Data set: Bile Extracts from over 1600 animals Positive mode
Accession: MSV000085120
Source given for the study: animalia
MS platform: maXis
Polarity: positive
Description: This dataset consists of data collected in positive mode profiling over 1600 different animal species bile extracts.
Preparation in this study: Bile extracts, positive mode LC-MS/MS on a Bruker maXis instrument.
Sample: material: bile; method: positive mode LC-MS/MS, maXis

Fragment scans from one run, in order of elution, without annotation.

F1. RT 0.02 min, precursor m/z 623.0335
[623.032,100];[540.007,97];[477.991,44];[558.016,35];[475.995,27];[455.989,26];[393.968,22];[415.971,15];[413.976,15];[541.012,14]
[331.954,13];[457.986,11];[351.961,9];[289.944,9]

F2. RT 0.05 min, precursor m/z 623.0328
[540.004,100];[623.033,90];[477.991,37];[558.018,29];[393.970,23];[475.992,22];[455.991,19];[331.955,17];[413.974,14];[415.972,13]
[541.008,13];[351.956,9];[289.943,8];[457.984,6]

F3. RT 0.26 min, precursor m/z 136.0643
[119.038,100];[136.064,90];[120.042,20];[109.054,6];[102.018,3];[95.013,3];[109.040,3];[95.044,3]

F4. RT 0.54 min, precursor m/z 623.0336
[540.005,100];[623.032,82];[477.991,45];[393.969,30];[558.019,30];[475.992,24];[455.990,20];[413.975,15];[415.971,14];[541.011,14]
[351.960,12];[331.950,10];[289.944,10];[457.982,8]

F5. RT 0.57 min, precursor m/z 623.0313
[540.006,100];[623.032,91];[477.989,43];[558.016,39];[393.971,26];[475.994,25];[455.986,23];[413.977,17];[331.955,15];[415.972,14]
[541.008,13];[351.957,10];[539.911,7];[290.928,7]

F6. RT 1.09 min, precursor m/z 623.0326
[623.032,100];[540.005,99];[477.986,35];[558.018,33];[393.972,25];[475.996,24];[455.986,20];[413.977,16];[415.970,13];[331.955,13]
[541.009,10];[351.959,10];[457.989,9];[289.945,8]

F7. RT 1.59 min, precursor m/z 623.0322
[540.005,100];[623.032,98];[558.020,38];[477.989,38];[541.009,21];[455.984,21];[475.990,20];[393.969,20];[413.976,15];[415.973,14]
[331.955,13];[351.959,12];[269.939,8];[353.948,7]

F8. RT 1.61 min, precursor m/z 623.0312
[540.007,100];[623.030,94];[477.990,44];[558.013,32];[475.995,25];[455.988,19];[393.972,18];[413.978,17];[331.949,15];[541.011,12]
[415.970,11];[351.959,10];[289.946,7];[269.938,6]

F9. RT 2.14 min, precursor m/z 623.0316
[540.007,100];[623.030,89];[477.992,43];[558.017,33];[393.970,28];[475.993,27];[455.987,17];[413.975,16];[415.973,15];[331.957,12]
[541.009,11];[373.960,7];[395.965,7];[289.944,7]

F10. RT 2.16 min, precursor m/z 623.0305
[623.033,100];[540.005,84];[477.989,39];[558.017,30];[455.985,24];[475.995,22];[393.971,22];[541.008,14];[413.980,13];[331.958,11]
[415.974,11];[289.944,9];[351.962,7];[457.977,6]

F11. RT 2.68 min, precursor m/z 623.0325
[540.006,100];[623.032,92];[558.017,30];[477.990,30];[393.969,24];[475.993,23];[455.986,22];[415.973,18];[413.974,16];[331.953,15]
[351.957,11];[541.010,9];[289.947,8];[457.983,7]

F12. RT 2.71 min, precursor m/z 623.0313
[540.005,100];[623.031,95];[477.986,42];[558.018,38];[475.998,27];[393.973,24];[415.974,19];[455.984,18];[331.952,16];[413.977,16]
[541.012,14];[351.959,12];[291.938,8];[289.943,8]

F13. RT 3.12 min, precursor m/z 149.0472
[135.019,100];[130.058,82];[131.004,81];[106.653,77]

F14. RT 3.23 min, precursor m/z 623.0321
[540.006,100];[623.035,88];[477.990,38];[558.015,29];[393.970,26];[475.994,20];[455.985,20];[413.975,14];[415.972,13];[331.954,12]
[541.004,10];[351.960,9];[289.947,9];[457.975,7]

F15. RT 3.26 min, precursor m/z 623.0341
[540.005,100];[623.031,86];[477.989,37];[558.018,35];[393.969,29];[475.995,26];[455.986,18];[413.973,14];[415.970,14];[331.953,11]
[289.944,9];[541.009,8];[351.957,8];[287.949,6]

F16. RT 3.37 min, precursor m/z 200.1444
[200.146,100];[170.100,66];[171.105,51];[157.094,9];[175.070,7];[172.110,6];[143.078,6];[158.096,5];[158.061,5];[174.978,3]
[176.981,2];[156.087,2];[119.077,2];[140.059,2]

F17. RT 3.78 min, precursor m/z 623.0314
[623.033,100];[540.004,99];[477.987,44];[558.016,35];[475.991,27];[393.974,20];[455.987,19];[415.975,17];[413.975,16];[331.955,15]
[351.960,12];[541.008,10];[478.989,6];[290.928,6]

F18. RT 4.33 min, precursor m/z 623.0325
[540.007,100];[623.031,83];[477.989,40];[558.017,36];[475.991,27];[393.971,23];[455.988,21];[413.974,16];[415.971,15];[331.951,12]
[457.986,8];[540.999,8];[289.943,7];[351.960,7]

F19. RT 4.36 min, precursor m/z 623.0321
[540.005,100];[623.031,76];[477.989,37];[558.014,32];[393.974,23];[475.997,22];[455.986,19];[413.973,15];[331.954,14];[415.977,14]
[351.958,10];[541.010,9];[289.939,9];[291.941,6]

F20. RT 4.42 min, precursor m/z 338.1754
[338.175,100];[308.124,5];[199.067,5];[213.086,5];[149.013,4];[109.107,4];[323.140,4];[235.056,4];[331.213,4];[174.056,3]
[287.141,3];[170.983,3]

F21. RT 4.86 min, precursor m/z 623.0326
[540.005,100];[623.032,88];[558.016,41];[477.989,33];[475.996,27];[393.970,24];[455.992,19];[415.967,18];[413.979,18];[351.959,14]
[331.954,13];[541.007,11];[457.980,10];[559.018,7]

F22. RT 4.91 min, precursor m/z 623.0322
[540.006,100];[623.033,80];[477.988,44];[558.020,42];[393.973,27];[475.994,24];[455.990,19];[415.974,16];[541.014,15];[413.975,14]
[331.955,13];[457.988,9];[289.941,9];[478.978,8]

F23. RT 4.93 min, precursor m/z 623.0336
[540.008,100];[623.034,84];[477.989,49];[558.017,35];[393.972,29];[475.995,25];[455.987,25];[415.974,14];[413.975,14];[351.962,12]
[331.950,12];[541.008,11];[289.941,10];[457.984,8]

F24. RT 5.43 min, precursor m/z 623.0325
[540.007,100];[623.033,91];[477.990,37];[558.016,31];[475.993,24];[393.972,22];[415.976,18];[455.986,17];[413.976,14];[331.954,13]
[351.961,10];[541.004,8];[457.979,7];[478.986,6]

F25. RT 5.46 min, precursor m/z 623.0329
[540.005,100];[623.031,82];[477.989,42];[558.015,32];[475.992,25];[393.971,23];[455.987,21];[413.978,16];[415.970,14];[541.012,11]
[331.952,10];[351.964,10];[333.948,9];[353.956,7]

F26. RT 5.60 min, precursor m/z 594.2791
[554.240,100];[553.250,98];[535.238,94];[189.100,91];[559.194,89];[453.184,80];[503.226,79]

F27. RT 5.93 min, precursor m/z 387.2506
[161.134,100];[255.209,83];[329.244,62];[147.122,56];[135.119,37];[173.134,34];[159.120,33];[311.236,33];[107.091,31];[121.103,30]
[175.149,30];[133.106,28];[187.150,27];[283.244,25]

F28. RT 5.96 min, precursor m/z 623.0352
[540.009,100];[623.036,81];[477.989,45];[558.016,43];[455.990,26];[393.971,25];[475.993,23];[413.980,20];[331.955,17];[351.961,17]
[415.974,17];[541.012,10];[457.973,8];[290.924,7]

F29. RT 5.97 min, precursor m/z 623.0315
[540.005,100];[623.033,80];[477.991,48];[558.019,37];[393.971,23];[475.992,23];[455.985,22];[415.971,15];[541.013,15];[413.972,14]
[331.956,14];[351.955,9];[457.971,8];[478.989,8]

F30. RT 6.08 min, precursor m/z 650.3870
[184.076,100];[648.346,39];[300.036,34];[337.124,32];[437.205,29]

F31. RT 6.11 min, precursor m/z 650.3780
[650.382,100];[648.371,6];[184.066,4];[167.035,3];[415.194,3];[316.919,2]

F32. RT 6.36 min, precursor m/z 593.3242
[593.324,100];[389.208,98];[415.188,71];[390.212,29];[416.194,20];[391.205,9];[417.194,3];[333.176,3];[590.317,3];[575.320,3]
[576.293,3];[261.127,3];[177.133,3];[225.118,3]

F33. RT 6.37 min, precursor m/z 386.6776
[225.045,100];[223.064,61];[299.061,45];[167.059,13];[227.021,11];[281.052,11];[226.037,7];[300.060,5];[207.037,4];[169.040,4]
[224.069,4];[285.005,4];[303.026,3];[355.075,3]

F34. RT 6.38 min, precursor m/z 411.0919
[411.092,100];[225.044,11];[227.048,9];[224.060,6];[223.048,5];[184.078,4];[228.044,3];[302.060,3];[229.021,3];[337.200,3]
[217.004,3];[303.058,3];[301.036,3];[287.005,3]

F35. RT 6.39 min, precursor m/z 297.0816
[283.028,100];[266.998,49];[225.045,33];[284.031,31];[285.026,19];[265.018,18];[281.054,17];[268.002,15];[282.045,8];[207.028,8]
[227.020,8];[226.047,7];[266.023,6];[269.001,5]

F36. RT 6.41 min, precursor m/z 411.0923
[411.094,100];[226.046,10];[227.043,10];[228.040,9];[301.056,7];[339.226,6];[206.987,6];[359.007,5];[226.009,5];[269.010,5]
[225.066,5];[96.098,5];[337.192,4];[147.076,4]

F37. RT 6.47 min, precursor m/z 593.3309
[593.337,100];[389.208,47];[415.190,27];[390.209,10];[416.189,7];[177.088,3];[184.076,3];[121.066,3];[391.220,2];[389.095,2]
[390.167,2];[576.320,2];[375.203,1];[371.210,1]

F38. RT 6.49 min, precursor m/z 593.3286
[593.330,100];[389.212,71];[415.193,39];[390.213,14];[416.186,9];[371.182,6];[391.205,6];[575.288,4];[375.199,3];[443.201,3]
[417.181,3];[576.328,3];[177.097,3];[389.082,3]

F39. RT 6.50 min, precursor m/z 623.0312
[623.033,100];[540.005,100];[558.018,42];[477.987,36];[475.993,30];[393.971,28];[455.987,22];[413.975,14];[415.976,14];[331.954,14]
[351.956,14];[541.016,12];[289.940,11];[333.944,7]

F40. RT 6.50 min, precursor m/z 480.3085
[480.310,100];[438.278,3];[252.134,3];[270.145,2];[216.921,2];[149.161,2];[408.225,2];[411.078,2];[421.189,2];[473.202,2]

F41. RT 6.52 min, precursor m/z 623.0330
[540.007,100];[623.033,90];[477.991,43];[558.016,37];[393.969,34];[475.998,29];[455.986,28];[415.970,22];[331.956,18];[413.978,15]
[351.963,13];[539.921,13];[541.015,13];[289.941,11]

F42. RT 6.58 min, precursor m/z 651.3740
[651.379,100];[648.365,21];[184.049,17];[649.372,16];[390.211,15];[415.195,12];[622.042,11];[337.098,10];[416.178,8];[555.245,8]

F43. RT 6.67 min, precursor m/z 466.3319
[466.334,100];[311.290,7];[451.291,6];[162.137,5];[352.015,5];[160.085,4];[101.067,4];[147.086,4];[144.089,4];[464.296,4]

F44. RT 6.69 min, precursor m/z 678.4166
[678.415,100];[184.080,6];[495.836,1]

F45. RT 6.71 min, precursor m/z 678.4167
[678.414,100];[184.077,18];[297.134,5];[456.236,5];[439.309,4];[337.072,4];[134.996,4];[458.893,4];[511.017,4];[328.942,4]
[499.275,4]

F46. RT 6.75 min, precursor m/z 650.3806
[650.383,100];[184.076,21];[648.379,7];[340.930,5];[401.257,4];[123.120,4];[381.807,4];[395.255,4];[234.906,4];[308.985,4]

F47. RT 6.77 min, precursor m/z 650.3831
[650.387,100];[184.078,48];[648.412,12];[648.362,9];[225.008,6];[337.095,6];[185.077,6];[465.225,6];[176.983,6];[216.961,6]
[266.822,6];[262.941,6]

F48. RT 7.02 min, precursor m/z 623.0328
[540.008,100];[623.031,93];[477.987,49];[393.972,40];[558.012,37];[455.988,24];[475.989,23];[413.977,22];[415.961,18];[331.960,17]
[351.959,12];[541.005,11];[457.980,10];[269.933,9]

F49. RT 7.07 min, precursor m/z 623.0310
[540.003,100];[623.034,97];[477.986,44];[393.972,33];[455.987,25];[558.013,24];[331.954,24];[475.987,23];[415.971,16];[351.962,14]
[413.974,13];[541.005,11];[373.962,10];[289.944,10]

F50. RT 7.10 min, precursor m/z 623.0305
[540.005,100];[623.032,82];[558.019,45];[477.992,42];[475.993,25];[393.969,23];[455.986,22];[413.977,19];[415.966,15];[541.011,14]
[331.948,13];[351.960,11];[289.947,11];[333.950,8]

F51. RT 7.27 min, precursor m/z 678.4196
[678.412,100];[184.076,18];[365.124,3];[447.160,2];[174.102,2];[506.359,2];[393.256,2];[192.112,2];[349.079,2]

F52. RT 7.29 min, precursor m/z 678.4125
[678.410,100];[184.070,27];[185.077,6];[603.455,5];[561.301,5];[125.024,5];[268.896,4];[501.253,4];[520.906,4];[172.031,4]
[173.115,4]

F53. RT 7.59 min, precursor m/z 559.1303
[559.130,100];[225.050,4];[227.040,3];[357.062,2];[301.059,2];[226.053,2];[224.064,2];[302.054,1];[300.065,1];[287.003,1]
[223.055,1];[358.072,1];[359.072,1];[355.065,1]

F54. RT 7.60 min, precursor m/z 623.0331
[540.009,100];[623.029,83];[558.014,38];[477.987,31];[475.994,31];[455.988,24];[393.975,18];[413.976,16];[331.951,13];[415.967,13]
[353.946,10];[541.014,9];[125.994,8];[333.949,8]

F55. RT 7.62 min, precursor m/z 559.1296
[559.127,100];[225.049,4];[301.056,4];[287.010,3];[227.044,2];[357.065,2];[223.065,2];[299.064,1];[184.073,1];[358.068,1]
[302.058,1];[286.009,1];[359.057,1];[303.058,1]

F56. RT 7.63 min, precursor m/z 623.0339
[540.007,100];[623.025,80];[477.987,35];[558.013,34];[475.998,21];[393.964,20];[455.982,19];[415.975,17];[413.970,14];[351.965,11]
[541.011,10];[353.954,10];[331.955,10];[329.959,9]

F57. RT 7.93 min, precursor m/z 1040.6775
[536.500,100];[264.268,76];[518.497,44];[537.513,37];[519.488,25];[506.488,24];[536.440,22];[282.279,17];[184.073,16];[272.258,15]
[507.486,14];[265.268,14];[252.264,12];[538.511,12]

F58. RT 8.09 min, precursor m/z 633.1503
[633.150,100];[357.062,3];[355.070,2];[301.058,2];[356.069,2];[223.066,2];[285.010,1];[225.049,1];[361.029,1];[300.058,1]
[358.063,1];[299.062,1];[360.029,1];[264.266,1]

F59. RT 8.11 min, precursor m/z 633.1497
[633.149,100];[300.059,3];[223.063,2];[299.054,2];[356.070,2];[225.048,2];[301.049,2];[358.065,1];[357.069,1];[287.000,1]
[357.043,1];[361.019,1];[285.013,1];[227.042,1]

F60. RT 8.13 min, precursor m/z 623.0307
[623.029,100];[540.002,96];[477.991,52];[558.018,45];[393.971,28];[475.989,24];[413.975,23];[331.957,21];[455.980,19];[541.006,17]
[351.958,15];[415.968,14];[125.994,12];[290.926,9]

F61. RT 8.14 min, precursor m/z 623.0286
[540.004,100];[623.036,92];[477.988,49];[558.013,32];[455.985,30];[475.986,29];[393.970,28];[541.009,19];[413.974,19];[331.954,17]
[373.961,12];[415.965,11];[289.942,11];[291.935,10]

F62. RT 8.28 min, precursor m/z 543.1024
[543.099,100];[540.539,5];[299.055,3];[301.056,3];[225.057,2];[341.009,2];[223.066,2];[185.902,2];[264.254,2]

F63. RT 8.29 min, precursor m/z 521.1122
[225.046,100];[299.060,99];[300.064,44];[223.064,44];[301.057,29];[167.057,20];[227.030,20];[226.049,16];[359.028,14];[239.100,14]
[344.975,13];[281.053,12];[224.065,11];[420.999,9]

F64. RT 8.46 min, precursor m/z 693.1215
[693.113,100];[184.070,9];[691.141,8];[226.955,7];[690.624,6];[672.940,5];[301.029,5];[383.292,5]

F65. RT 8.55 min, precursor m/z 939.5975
[939.595,100];[937.591,4];[937.553,3];[184.071,2];[305.976,2];[528.299,2];[226.951,1];[661.357,1];[639.411,1];[415.176,1]
[529.309,1];[638.419,1];[709.168,1];[306.993,1]

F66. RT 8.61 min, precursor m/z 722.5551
[722.557,100];[184.071,6];[203.056,4];[560.488,4];[361.271,3];[161.133,2];[282.269,2];[330.263,2];[362.279,2];[199.132,2]
[286.810,2];[131.061,2];[175.161,2];[285.308,2]

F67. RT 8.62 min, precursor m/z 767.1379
[184.074,100];[186.085,10];[185.069,10];[625.519,7];[226.951,7];[109.104,6];[202.086,5];[299.117,5];[185.988,5];[125.000,5]
[627.524,5];[560.182,5];[135.010,5];[496.980,5]

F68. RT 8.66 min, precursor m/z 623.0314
[540.005,100];[623.028,85];[477.989,30];[393.970,29];[558.019,25];[475.989,22];[331.952,21];[455.988,21];[415.969,17];[413.977,15]
[351.968,13];[457.988,9];[541.008,9];[620.107,9]

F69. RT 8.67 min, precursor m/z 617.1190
[617.116,100];[539.999,4];[301.052,3];[357.063,3];[353.955,3];[447.387,2];[299.063,2];[244.854,2];[393.965,2];[557.990,2]
[477.989,2];[149.105,2];[614.523,2];[223.059,2]

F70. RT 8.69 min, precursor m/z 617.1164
[617.116,100];[299.059,2];[300.055,2];[227.035,2];[301.037,2];[301.064,1];[356.073,1];[226.042,1];[225.047,1];[358.069,1]
[357.073,1];[285.034,1];[224.063,1];[223.060,1]

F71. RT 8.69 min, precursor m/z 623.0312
[623.037,100];[540.005,90];[620.120,67];[621.113,53];[477.988,53];[558.011,42];[475.995,36];[415.973,25];[413.968,24];[393.967,23]
[331.952,23];[455.979,22];[289.940,18];[540.998,14]

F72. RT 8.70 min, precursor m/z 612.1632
[299.059,100];[223.065,57];[225.045,54];[355.066,49];[300.065,25];[301.057,17];[356.061,17];[224.065,14];[285.008,13];[357.067,11]
[281.054,11];[226.047,9];[303.015,9];[297.088,7]

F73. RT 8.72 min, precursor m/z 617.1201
[617.118,100];[299.062,3];[301.054,3];[357.063,3];[223.064,3];[225.048,2];[300.061,2];[224.059,1];[358.060,1];[227.044,1]
[302.053,1];[477.985,1];[300.036,1];[359.065,1]

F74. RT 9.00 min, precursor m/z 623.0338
[540.007,100];[623.036,88];[477.987,52];[475.991,36];[558.011,36];[393.972,36];[413.978,28];[351.949,27];[415.978,26];[455.995,16]
[287.954,12];[332.942,10];[457.967,10];[340.357,10]

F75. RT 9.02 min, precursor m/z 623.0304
[540.011,100];[623.036,92];[477.990,48];[475.993,36];[558.012,35];[393.967,33];[455.985,28];[331.956,17];[415.974,17];[541.004,17]
[125.995,16];[413.976,16];[289.949,12];[353.960,12]

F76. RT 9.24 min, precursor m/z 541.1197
[541.118,100];[167.059,1];[301.058,1];[300.060,1];[225.047,1];[299.053,1];[346.968,1];[285.011,1];[241.092,1]

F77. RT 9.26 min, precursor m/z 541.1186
[541.117,100];[300.063,2];[301.058,2];[167.057,1];[256.267,1];[302.044,1];[299.060,1];[168.053,1];[311.297,1]

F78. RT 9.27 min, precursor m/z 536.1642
[299.060,100];[167.058,49];[344.972,27];[300.062,24];[281.051,16];[359.028,16];[239.099,14];[301.063,14];[223.064,14];[168.055,12]
[169.049,10];[225.040,9];[416.031,9];[381.806,8]

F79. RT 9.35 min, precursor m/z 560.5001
[560.496,100];[454.300,2];[358.144,2];[219.147,2];[507.390,2];[135.009,2];[232.168,2]

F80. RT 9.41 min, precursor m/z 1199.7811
[1199.783,100];[1197.779,5]

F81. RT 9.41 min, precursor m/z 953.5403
[563.227,100];[619.281,61];[564.230,36];[731.402,29];[732.422,27];[620.287,26];[675.350,24];[163.123,22];[676.351,19];[565.233,16]
[415.160,14];[675.284,14];[677.362,11];[205.120,10]

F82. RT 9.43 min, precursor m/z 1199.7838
[1199.778,100];[1197.738,8];[226.960,6];[841.357,5];[733.422,5]

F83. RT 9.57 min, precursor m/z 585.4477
[585.447,100];[529.374,11];[226.948,8];[176.066,8];[530.420,8];[135.004,7];[226.891,7];[264.278,6];[252.275,6];[216.898,6]
[315.933,6];[242.822,5];[333.169,5];[293.953,5]

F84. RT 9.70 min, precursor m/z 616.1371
[616.137,100];[357.067,12];[358.066,8];[239.093,7];[301.054,6];[287.004,6];[241.088,5];[286.011,5];[285.010,5];[240.094,5]
[300.059,4];[359.062,4];[356.064,4];[355.065,3]

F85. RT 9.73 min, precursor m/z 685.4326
[685.433,100]

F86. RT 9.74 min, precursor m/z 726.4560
[685.433,100];[686.436,45];[687.440,12]

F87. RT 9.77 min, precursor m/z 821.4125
[685.434,100];[686.439,49];[687.440,12];[226.956,4];[726.479,3];[688.446,3];[688.407,2];[639.612,2];[687.341,2];[686.294,2]
[703.459,2];[158.107,2]

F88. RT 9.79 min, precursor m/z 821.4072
[685.432,100];[686.439,47];[687.441,13];[685.241,5];[703.447,4];[686.272,4];[226.956,4];[687.380,3];[135.001,3];[619.460,2]
[317.204,2];[216.997,2];[271.968,2]

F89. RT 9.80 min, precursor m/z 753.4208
[685.436,100];[686.440,44];[551.328,22];[687.412,20];[685.300,12];[495.259,11];[607.358,8];[226.952,7];[726.448,6];[687.302,5]
[158.964,5];[531.452,5];[685.230,5];[206.066,5]

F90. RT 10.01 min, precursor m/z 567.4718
[567.470,100];[158.965,16];[226.955,16];[264.262,8];[283.258,4];[362.921,4];[158.941,3];[284.274,3];[162.044,3];[159.973,3]
[282.280,2];[135.004,2];[109.110,2];[330.343,2]

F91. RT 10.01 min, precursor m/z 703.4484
[567.467,100];[568.478,41];[226.955,10];[569.481,10];[567.337,6];[227.954,4];[701.642,4];[362.930,4];[158.962,4];[569.434,3]
[111.075,3];[293.060,2];[568.320,2];[636.437,2]
